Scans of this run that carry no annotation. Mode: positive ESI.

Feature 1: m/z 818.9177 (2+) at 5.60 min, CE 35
786.6105 999
736.4955 576
679.9905 522
777.7435 329
1164.4832 320
801.1893 257
778.4929 256
1165.5200 184
1065.3658 167
665.9971 164
744.5485 155
1221.5168 143
1066.4390 127
472.2862 121
787.4439 109
680.9409 108
688.0848 94
1222.6008 91

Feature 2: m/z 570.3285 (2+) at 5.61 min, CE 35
541.5396 999
561.3175 75
539.4828 56
548.3619 54
492.0787 54
505.7938 41

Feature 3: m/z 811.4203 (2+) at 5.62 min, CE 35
736.7573 999
680.2304 552
737.4656 395
788.4585 224
1165.5363 175
681.0320 145
666.2953 125
722.8652 96
793.7086 92
1164.5762 86
1222.5869 81
723.5737 74
1066.4653 71
1166.5901 55
1065.4895 48
728.0723 46

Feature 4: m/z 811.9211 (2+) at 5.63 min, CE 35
737.6529 999
736.9012 623
680.9227 464
788.9603 298
680.1199 216
1166.4904 175
666.6554 126
1165.4467 124
723.5587 123
794.5915 97
793.7856 94
1223.6152 91
728.5779 86
722.9085 68
1164.4980 66
1067.5347 64
1167.6349 49
1222.6790 47

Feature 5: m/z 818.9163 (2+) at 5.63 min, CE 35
786.5927 999
736.3069 533
778.0468 500
1164.4729 438
680.4944 304
737.0541 282
679.7774 276
1165.4978 259
801.1183 225
1065.4987 194
787.4111 175
745.1342 143
722.6303 141
1221.4969 135
665.9651 129
1358.5614 96
809.6837 94
472.2586 84

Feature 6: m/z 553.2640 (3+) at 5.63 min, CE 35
690.2365 999
690.8374 722
541.9830 544
533.6569 461
632.6286 414
676.4686 402
631.7239 376
691.4990 360
538.3610 329
451.3992 328
575.3223 322
457.0646 311
532.3781 298
701.5884 286
732.9254 285
547.3985 229
481.5553 227
498.5952 190

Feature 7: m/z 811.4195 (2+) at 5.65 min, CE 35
736.8071 999
680.3724 608
737.4298 332
788.5891 258
1165.5283 189
666.3140 146
722.9788 144
1066.5232 99
1222.4606 97
1164.5786 91
794.0448 67
1166.5349 65
793.2510 56
995.4043 46
1065.4834 45
667.0963 44

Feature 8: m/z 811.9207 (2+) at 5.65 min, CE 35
737.5574 999
736.8565 683
680.5912 587
788.8019 244
1166.5540 162
1165.5090 149
666.7269 144
681.4782 114
794.0913 106
723.5632 104
1223.5234 92
789.4847 82
1067.4576 72
722.8496 66
1066.4635 62
802.5987 54
1222.5249 53
996.4268 53

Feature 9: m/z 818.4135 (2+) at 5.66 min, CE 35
787.1063 999
736.3538 865
680.0398 841
786.3591 828
1164.4955 734
777.7682 649
737.0704 634
778.6318 433
1165.5002 363
1065.4701 325
801.1896 266
666.0563 258
744.5549 228
1221.4812 187
722.5665 162
472.2270 149
1066.5017 132
994.5647 119

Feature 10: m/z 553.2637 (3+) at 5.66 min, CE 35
690.5334 999
631.9103 581
676.5471 355
541.7485 292
575.2319 197
621.9526 195
575.9830 184
457.0312 180
533.4441 173
468.0836 167
702.1119 159
681.5787 155
701.3472 153
529.4225 153
425.7503 141
527.8027 140
538.4788 140
481.1848 122

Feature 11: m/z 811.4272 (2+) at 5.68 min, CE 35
736.9790 999
680.3935 634
1165.6027 177
788.3696 151
723.0779 148
666.5209 142
1164.7502 88
1066.4265 87
736.3164 83
1222.5723 75
793.7020 73
1166.6047 61
737.8679 60
789.1240 54
1065.3953 44
727.8740 41

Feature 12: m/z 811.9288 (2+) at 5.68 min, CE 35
737.1683 999
680.6011 467
737.9559 177
788.8450 168
1166.5364 140
666.7354 121
1165.5596 102
723.5059 101
794.0937 97
681.4055 94
1223.4766 58
1067.4749 44
789.6069 44
1066.4753 43
802.6412 41

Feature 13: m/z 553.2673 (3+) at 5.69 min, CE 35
690.2744 999
632.0369 792
691.0947 680
575.5148 578
541.6875 429
701.5908 357
676.4301 346
733.0574 345
425.8971 340
532.3589 336
681.5765 271
538.4532 255
747.0480 238
489.4941 231
621.7889 225
457.0452 211
460.6723 211
547.3011 209

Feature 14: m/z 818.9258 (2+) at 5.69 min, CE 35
736.5445 999
786.3819 813
787.0770 735
1164.4944 637
680.0712 628
778.0989 537
1165.5009 294
666.0289 214
801.1453 197
744.5059 194
1065.4131 183
1066.4314 157
722.5660 152
1221.5029 150
777.4499 126
680.9106 125
1222.4397 109
571.3334 94

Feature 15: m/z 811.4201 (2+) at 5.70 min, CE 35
736.7900 999
680.3802 598
737.4832 335
1165.4707 210
788.7559 205
666.1694 151
722.8900 124
1164.4778 86
1066.4146 81
793.3455 72
1222.5420 71
1166.6346 65
794.0439 63
681.4788 48
788.1298 47
723.5161 47
995.3508 43

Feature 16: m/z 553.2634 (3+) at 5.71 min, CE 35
690.5245 999
575.5241 338
631.8117 310
541.9687 294
701.4513 245
676.3149 237
632.5067 222
733.0071 212
747.0901 203
425.8384 190
538.5901 182
681.5168 180
527.7812 163
691.4492 161
677.0373 157
457.2455 134
533.7048 133
451.2770 128

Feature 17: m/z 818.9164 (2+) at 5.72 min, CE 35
786.6091 999
736.5396 737
680.0429 575
778.0673 522
1164.5181 367
1165.5254 207
1065.4258 186
1221.4895 161
801.5097 155
722.6480 127
665.8492 111
787.5327 108
744.3201 106
800.7956 105
1222.5869 105
994.3853 94
688.0165 94
1066.4197 88

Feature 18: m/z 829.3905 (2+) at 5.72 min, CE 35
583.2749 999
1058.3035 410
710.0576 287
1075.3225 240
811.7276 172
584.4518 163
1059.3707 162
797.6956 157
701.0727 155
680.3499 109
1057.3303 97
812.4809 95
707.5695 88
1619.5846 86
960.3226 83
632.0119 82
978.3757 65
808.3893 56

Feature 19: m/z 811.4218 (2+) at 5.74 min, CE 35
736.9169 999
680.4929 396
788.6107 184
1165.5530 142
722.9411 135
666.2393 93
679.8399 75
793.5988 68
1222.6016 52
1164.4536 50
1166.6301 46
1065.5106 46
737.8880 42
727.9065 40

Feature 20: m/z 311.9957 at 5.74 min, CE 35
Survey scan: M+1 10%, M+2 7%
283.9300 999
246.0342 555
269.9814 488
248.0686 286
204.1019 179
247.1182 100
206.0827 69
211.1106 59
249.0751 58
177.0372 50
210.0725 41

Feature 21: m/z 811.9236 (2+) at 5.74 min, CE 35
737.5770 999
736.8874 701
680.9479 513
680.1775 260
788.8347 252
1166.5598 214
723.1921 200
794.1445 158
1165.5077 145
667.0104 136
1223.4917 106
666.2047 90
1222.5612 85
1164.4016 81
789.5600 78
802.7957 72
1066.5288 65
1067.5151 50

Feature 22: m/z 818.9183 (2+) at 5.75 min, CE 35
786.6410 999
736.5457 615
777.9913 477
1164.5061 372
679.8388 363
680.5040 219
1165.5298 191
1065.4524 180
665.9916 148
787.4716 140
801.1682 133
744.5161 127
722.5924 124
1221.4613 119
472.2648 103
994.3366 88
1358.5607 76
1066.5391 71

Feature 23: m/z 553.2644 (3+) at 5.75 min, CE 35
690.5278 999
676.5132 418
631.7888 386
575.5100 355
701.5214 314
541.7100 264
733.0306 254
457.1749 247
533.5630 224
538.5436 214
425.8570 196
632.5587 178
622.5443 177
451.3945 164
529.5165 161
542.4285 141
532.3000 134
621.7047 120

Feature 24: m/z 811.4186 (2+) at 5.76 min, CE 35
736.7834 999
680.2714 475
737.5466 341
1165.4572 202
680.9244 169
788.3260 163
666.1558 140
722.8663 118
793.5159 108
789.0446 108
1066.4814 80
1164.5205 74
1222.6620 68
1166.4857 61
727.8738 58
723.5468 50
1065.4464 50
995.5408 50

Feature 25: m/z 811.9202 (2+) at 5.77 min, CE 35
737.5397 999
736.8941 758
680.9556 529
788.9724 334
680.1771 303
1166.5254 189
723.2713 170
1165.6106 153
794.2014 132
666.8969 120
1066.5940 77
1223.5518 75
1067.5505 70
728.3596 68
666.2311 67
1222.5874 54
1164.4740 49
1065.5483 49

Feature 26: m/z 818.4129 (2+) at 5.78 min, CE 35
786.6380 999
736.2771 417
1164.4634 386
679.8527 362
736.9913 343
777.7957 335
680.4819 258
778.6342 229
666.1043 213
1165.5162 199
801.1506 187
744.6562 186
1065.4556 170
1221.5486 152
994.4720 103
723.0697 86
787.5911 86
722.3875 85

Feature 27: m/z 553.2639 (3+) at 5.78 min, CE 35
690.5266 999
632.0220 609
676.5366 450
575.4626 429
747.1580 314
541.6754 308
733.0890 272
622.0839 221
460.7817 190
532.0866 171
457.1390 171
533.5974 160
682.0809 156
425.6621 153
691.3718 151
489.2523 146
538.2580 139
451.2499 138

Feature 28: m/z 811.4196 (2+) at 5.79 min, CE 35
736.9231 999
680.4424 495
788.3323 163
1165.5424 148
722.8340 115
666.4869 97
793.6304 95
1164.7451 83
1066.4596 70
1222.5399 69
788.9913 65
1166.5354 65
679.8356 60
728.2193 53
723.5651 51
995.3967 43

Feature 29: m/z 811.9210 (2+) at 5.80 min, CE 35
737.4959 999
736.8289 591
680.9586 488
788.9908 288
680.1382 261
1166.5098 204
794.1027 131
723.2047 126
666.9614 122
1165.5753 121
666.1628 84
1164.6364 78
1223.5452 69
1067.4333 63
1066.3745 56
728.7236 49
1065.4827 44
802.5811 43

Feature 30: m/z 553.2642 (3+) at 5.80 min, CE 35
690.2536 999
691.0695 822
632.0306 778
541.8188 490
575.4698 393
533.5391 344
676.3284 314
451.3523 248
425.9175 243
532.2662 215
681.5113 214
481.1235 213
732.8288 208
701.4426 206
621.7534 197
747.0310 189
456.8763 189
677.0295 186

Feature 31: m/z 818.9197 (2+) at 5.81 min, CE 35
736.5580 999
786.4166 901
680.0718 839
787.0180 670
1164.5535 591
777.8347 477
778.5078 295
1165.5457 249
1065.3967 238
665.9958 235
1221.4745 193
801.6812 182
722.6604 172
744.3153 130
1222.5192 120
737.3732 117
994.4014 117
1066.4091 110

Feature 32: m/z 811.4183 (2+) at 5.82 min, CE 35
736.8025 999
680.5406 632
737.4837 377
666.3547 199
722.9720 185
788.2771 179
1165.5569 179
788.9540 129
1222.5868 124
679.9066 117
1066.4565 112
793.6321 95
1164.4697 89
1166.5226 72
1065.4392 69
728.0063 56
1221.5266 49

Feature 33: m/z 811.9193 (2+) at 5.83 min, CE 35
737.5339 999
680.9949 489
736.7779 428
789.0481 243
680.1650 228
1166.5063 176
666.6843 141
794.2094 135
723.6400 118
1165.4946 117
722.8751 67
1164.4846 58
1223.5426 56
728.6990 56
1066.4639 53
1067.4172 52
1222.5321 44

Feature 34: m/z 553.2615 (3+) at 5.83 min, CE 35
690.5342 999
631.7233 417
541.9909 380
676.5300 376
575.4820 326
701.5773 308
733.0989 265
632.4695 250
532.1328 193
451.3912 189
426.0148 173
747.0842 164
481.2106 160
538.6163 160
529.6149 152
457.0200 148
668.4734 146
681.6217 143

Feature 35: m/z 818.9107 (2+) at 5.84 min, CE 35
786.3815 999
787.0547 897
680.0127 792
736.3228 647
777.8279 579
1164.4844 572
736.9907 490
778.5317 433
1165.5093 398
722.6508 259
1065.4120 249
666.0826 234
801.1155 225
744.5015 208
994.4641 194
1221.4348 186
1066.4352 149
1222.5043 146

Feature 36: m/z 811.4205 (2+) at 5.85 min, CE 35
736.7919 999
680.2236 509
737.5817 362
788.5139 226
1165.5392 208
722.9874 192
666.4180 179
681.0016 167
1222.5735 99
793.6807 85
1164.4922 73
1166.5499 66
1066.4407 60
1065.4352 49
802.0762 42

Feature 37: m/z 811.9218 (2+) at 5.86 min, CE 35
737.5751 999
736.9230 733
680.5921 694
788.7699 221
723.2399 199
1166.5544 191
666.7067 166
681.4726 155
794.0912 152
1165.5510 130
802.6064 89
728.5268 86
789.4619 83
1223.5721 79
1066.3591 69
1167.5106 63
1164.6074 59
1222.8059 58

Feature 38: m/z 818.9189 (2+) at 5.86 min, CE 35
736.6460 999
786.3453 979
787.0590 852
778.1008 792
680.0339 790
1164.5370 567
1165.5889 336
666.0126 249
744.5258 234
801.1309 215
722.7257 210
1221.4943 199
1065.4783 189
994.3577 159
1066.4614 136
472.2476 136
1222.5186 132
801.9526 109

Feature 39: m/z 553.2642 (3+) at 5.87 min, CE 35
690.2723 999
691.0275 885
632.0979 772
542.0152 598
575.5286 559
621.9995 538
733.0692 436
481.4742 406
676.2144 354
533.6578 339
538.3304 304
681.6748 291
532.0120 277
677.0174 265
701.2924 260
456.7985 244
702.0109 241
451.5027 232

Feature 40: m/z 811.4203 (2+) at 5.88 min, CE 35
736.7875 999
680.2194 517
737.4538 371
788.2991 189
680.9639 171
1165.5835 169
666.2939 121
793.6046 116
722.7581 102
789.0328 99
1222.5743 98
1164.6692 92
1066.4785 79
1166.4847 55
1065.4998 54
723.4868 47
1221.6333 45
666.9868 44

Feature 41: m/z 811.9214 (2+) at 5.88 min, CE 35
737.5070 999
680.6958 576
736.8134 566
788.7888 229
1166.4915 195
723.5218 160
681.3975 146
794.1479 137
1165.5078 116
679.9448 96
666.8215 87
789.4903 71
666.1537 70
1222.7043 62
1067.3987 62
722.7748 60
1164.4854 59
1223.5365 57

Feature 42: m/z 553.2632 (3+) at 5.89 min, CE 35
690.2973 999
631.9814 866
691.0184 778
575.4767 630
676.4998 559
541.7950 433
681.8917 349
533.7557 290
733.1779 282
425.7659 264
701.9582 259
457.1532 240
481.0975 236
621.7600 225
538.4844 219
701.2905 214
532.4962 209
747.3787 185

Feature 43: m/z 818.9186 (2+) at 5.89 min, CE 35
786.6279 999
736.5269 821
680.1108 615
778.1186 608
1164.5503 405
1165.6462 212
801.0912 196
666.0151 189
787.5489 180
1221.4838 128
722.6237 123
1065.4231 119
737.5089 111
472.2501 96
744.4888 91
1222.5424 90
808.4465 85
1359.6951 83

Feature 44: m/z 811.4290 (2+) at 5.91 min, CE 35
736.9086 999
680.2548 395
788.4343 172
1165.5298 112
680.8933 94
723.0933 93
666.1094 86
793.7263 72
1164.6434 71
1222.5914 60
1166.5502 58
737.9200 52
1066.4956 50
727.9586 46
802.2275 43

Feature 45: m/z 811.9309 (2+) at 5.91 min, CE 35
737.4542 999
680.6085 559
736.6566 292
788.9970 219
1166.4874 152
723.1913 143
666.6245 126
681.4268 105
1165.5361 105
794.4872 83
1223.5072 66
728.8411 53
1066.4675 52
1067.4404 48
1164.5408 43
793.8404 43
728.1297 43

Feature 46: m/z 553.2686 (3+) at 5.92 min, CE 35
632.0009 999
690.2916 978
691.0012 768
541.8286 720
575.5547 563
733.0210 464
533.8170 352
747.0115 319
676.9937 312
532.1277 311
538.4511 297
426.0109 296
702.0714 293
676.2856 290
457.1223 279
451.6408 276
621.7131 243
681.5629 228

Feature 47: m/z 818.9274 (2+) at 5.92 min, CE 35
786.5933 999
736.5484 853
1164.5197 455
777.7686 341
679.8216 285
680.4224 278
1165.4724 262
787.5315 216
666.1388 181
1221.6526 166
778.5011 162
1065.4351 139
801.6060 132
994.4297 126
472.1929 114
744.3433 103
800.8517 93
1358.4615 90

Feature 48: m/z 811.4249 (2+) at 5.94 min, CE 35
736.7819 999
680.2664 513
737.5032 343
788.5237 262
1165.5522 192
722.8332 165
680.9835 158
793.6393 158
666.1408 125
1066.4290 82
1222.5372 79
1164.4706 77
1166.5948 65
666.9135 59
801.9830 53
723.6334 42
728.3896 41

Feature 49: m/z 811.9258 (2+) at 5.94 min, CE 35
737.3344 999
680.9904 565
736.6558 428
680.1614 204
738.0377 196
788.8433 181
1166.4921 173
1165.4993 150
666.9924 119
793.9045 105
1223.5239 81
666.2271 79
789.4581 77
723.3144 75
794.5837 70
728.5064 70
802.5826 62
1066.5215 61

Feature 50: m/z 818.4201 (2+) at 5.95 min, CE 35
786.5958 999
736.2886 377
1164.5808 375
736.9624 362
777.7930 302
679.8153 245
778.6518 236
680.4340 235
801.1791 215
1165.5195 200
1065.4651 179
665.9503 176
1221.4775 164
787.4882 135
744.3207 119
1066.4545 113
1222.5734 96
472.2003 87

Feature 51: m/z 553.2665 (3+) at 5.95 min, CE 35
690.5316 999
631.9748 510
676.5545 408
541.7092 351
575.2335 297
425.9061 246
533.6437 219
733.0361 195
701.5615 194
457.1511 156
527.6419 138
621.9052 135
681.6073 134
532.0512 133
575.9296 126
481.0993 125
538.9803 124
691.3547 118

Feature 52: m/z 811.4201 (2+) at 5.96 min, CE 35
737.0364 999
680.2424 487
788.5220 244
736.3818 192
1165.4220 154
680.9914 143
666.4866 131
723.2178 104
793.6645 97
1222.5842 92
1066.4994 79
1164.4907 76
1166.4027 58
737.9545 47
727.7973 46
995.4634 42

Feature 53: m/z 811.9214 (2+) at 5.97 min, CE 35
737.4975 999
736.8151 544
680.8403 383
788.9417 332
680.2256 268
723.6171 159
666.5624 153
1166.5112 141
1165.5619 121
681.4702 119
722.7801 83
1066.4347 83
1223.5511 75
802.6221 70
1067.4978 70
794.3978 59
1164.5486 58
793.7489 55

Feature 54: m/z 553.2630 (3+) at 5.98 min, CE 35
690.5157 999
631.7366 351
575.4003 320
541.7888 275
632.4174 243
681.5627 194
733.0786 191
701.5516 189
533.6865 180
676.2734 173
532.1870 166
682.2944 165
676.9398 164
621.6863 150
746.8437 148
460.7588 144
451.2092 144
466.3993 142

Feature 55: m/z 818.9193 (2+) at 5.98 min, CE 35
786.6569 999
736.5284 616
680.0539 548
1164.5083 370
777.7908 267
778.5606 213
1165.5232 165
801.6449 150
722.3201 135
787.4849 134
666.0145 132
1065.4313 131
744.6152 114
1221.4459 113
1358.5287 101
1222.4993 81
800.8983 80
680.9046 72

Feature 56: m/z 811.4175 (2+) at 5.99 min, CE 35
736.9385 999
680.2254 462
788.4943 193
1165.5231 168
722.9211 158
680.9713 138
666.2371 127
793.7852 86
1222.4187 84
728.1466 67
1164.6328 59
737.9111 53
1066.5266 52
1166.5104 51

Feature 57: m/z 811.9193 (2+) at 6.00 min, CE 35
737.4373 999
680.6834 447
736.6482 284
1166.5486 157
788.8479 154
723.1807 141
1165.5325 130
794.0749 117
666.9236 114
681.4454 93
1223.5366 90
789.5082 85
679.8158 76
666.0869 70
1164.4666 46
802.7106 45
1067.3901 42
1066.4397 40

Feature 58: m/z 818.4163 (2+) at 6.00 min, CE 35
786.5813 999
736.2852 399
1164.4298 386
736.9465 359
679.8232 312
1165.5286 238
777.8442 232
680.5010 197
801.1124 190
778.5704 177
787.5028 161
1065.4380 160
722.6295 149
665.9467 140
1221.5421 132
994.3572 132
1222.5378 97
472.2793 96

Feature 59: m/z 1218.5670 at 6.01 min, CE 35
878.3567 999
1001.5601 598
781.3129 592
451.7344 551
608.4204 506
556.3431 286

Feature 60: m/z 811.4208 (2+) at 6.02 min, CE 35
736.7844 999
680.1945 478
737.4951 331
788.4825 230
680.8731 190
1165.5553 165
722.8248 135
666.2462 120
728.2277 104
1164.6509 102
794.1642 92
1222.5001 92
1066.4263 90
1065.5000 62
1166.6033 60
666.9406 59
723.5125 47
802.0171 45

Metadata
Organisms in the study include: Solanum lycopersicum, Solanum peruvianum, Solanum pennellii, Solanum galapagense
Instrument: LTQ-FT (Thermo Fisher Scientific)
Run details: tissue: fruit; cultivar: LA0372; organism: Solanum peruvianum
Dataset: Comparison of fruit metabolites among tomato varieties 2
